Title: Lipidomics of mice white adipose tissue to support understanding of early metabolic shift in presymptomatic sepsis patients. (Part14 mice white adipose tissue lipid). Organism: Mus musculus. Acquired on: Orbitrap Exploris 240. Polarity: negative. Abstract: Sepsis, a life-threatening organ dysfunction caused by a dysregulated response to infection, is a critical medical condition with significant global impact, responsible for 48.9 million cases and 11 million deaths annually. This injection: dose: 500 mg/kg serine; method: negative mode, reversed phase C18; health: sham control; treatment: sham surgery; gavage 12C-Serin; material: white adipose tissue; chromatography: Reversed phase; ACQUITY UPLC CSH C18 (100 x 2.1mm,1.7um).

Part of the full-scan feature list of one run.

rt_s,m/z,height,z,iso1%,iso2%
194,518.142,2.2e6,1,23,99
195,581.140,3.3e6,1,50,31
196,521.083,1.1e7,1,46,30
196,611.133,3.8e6,1,52,39
196,647.109,2.2e6,1,62,62
196,657.137,1.2e6,1,60,47
196,674.128,8.5e5,1,54,49
196,725.125,3.3e6,1,57,38
196,202.079,1.9e6,1,11,-
196,700.021,1.8e6,1,63,78
196,710.050,1.5e6,1,61,52
196,681.096,8.8e5,1,57,38
197,445.084,2.8e7,1,41,25
197,670.028,1.1e7,1,50,65
197,651.103,8.4e6,1,50,33
197,680.057,5.3e6,1,58,37
197,571.111,2.6e6,1,48,67
197,535.135,2.6e6,1,49,37
197,659.999,3.8e6,1,50,93
197,663.995,1.3e6,1,48,19
201,206.973,2.1e6,-,-,-
201,219.845,8.2e5,-,-,-
202,717.105,9.1e5,1,61,47
208,744.047,1.1e6,1,62,-
209,521.082,1.4e7,1,45,30
209,746.025,8.6e6,1,62,78
209,735.996,6.1e6,1,54,103
209,727.098,6.1e6,1,56,45
209,725.125,5.7e6,1,56,-
209,611.133,4.1e6,1,52,37
209,756.054,4.1e6,1,62,41
209,739.992,2.4e6,1,52,20
209,647.109,1.7e6,1,52,79
209,202.079,1.7e6,1,11,-
209,674.128,1.5e6,1,53,41
209,1278.183,9.4e5,1,63,35
209,657.138,8.7e5,1,62,39
225,808.037,7.0e6,1,63,105
225,821.064,3.5e6,-,-,-
225,813.032,1.7e6,1,55,-
225,846.011,1.1e6,1,66,74
225,818.065,7.1e6,1,63,-
225,823.062,8.7e5,-,-,-
226,719.149,7.2e6,1,61,73
226,202.079,4.8e6,1,7,-
226,1420.264,2.9e6,1,126,-
226,1456.241,2.0e6,1,120,-
226,241.056,1.5e6,-,-,-
226,203.087,1.5e6,-,-,-
226,1438.317,1.3e6,1,123,80
226,224.027,8.7e5,-,-,-
227,729.177,4.7e7,1,69,53
227,313.078,2.6e7,1,21,13
227,239.060,1.7e7,-,-,-
227,799.141,1.4e7,1,68,52
227,387.097,1.2e7,1,33,22
227,223.028,7.0e6,-,-,-
227,297.047,2.4e6,1,21,13
227,240.059,2.4e6,1,9,-
227,755.175,2.0e6,1,64,51
227,746.168,1.0e6,1,49,39
227,1437.316,8.7e5,-,-,-
227,519.103,3.8e6,1,42,27
227,828.094,3.7e6,1,71,53
228,812.032,3.4e6,-,-,-
228,822.062,1.9e6,-,-,-
228,820.064,5.7e6,-,-,-
230,744.047,1.3e6,1,72,88
234,774.040,9.2e5,1,69,79
241,580.181,1.1e6,1,35,66
241,570.153,1.1e6,1,35,92
244,595.101,8.0e6,1,55,39
244,444.106,2.0e6,1,23,86
248,818.065,1.4e6,1,74,79
248,223.028,8.3e5,-,-,-
249,206.973,1.7e6,-,-,-
251,739.156,2.0e6,1,58,41
251,758.080,1.4e6,1,59,72
252,748.052,2.0e6,1,59,99
264,916.007,1.9e6,1,60,50
264,914.009,1.6e6,1,70,-
267,743.139,4.0e6,-,-,-
267,744.139,3.2e6,1,77,33
267,850.037,1.1e6,1,71,90
267,671.099,1.5e6,1,59,51
268,202.079,1.0e6,1,12,-
269,763.992,6.3e6,1,60,106
269,755.096,5.5e6,1,56,45
269,774.021,4.1e6,1,60,73
269,767.988,2.8e6,1,42,20
269,755.961,2.5e6,1,50,56
269,753.964,1.9e6,1,52,-
269,784.049,1.2e6,1,62,42
269,727.101,9.6e5,1,69,56
269,788.074,1.0e6,1,67,63
273,564.344,1.7e6,1,38,7
286,884.053,7.1e6,-,-,-
286,886.051,3.6e6,1,53,-
286,920.030,1.1e6,-,-,-
287,892.084,6.6e6,1,80,94
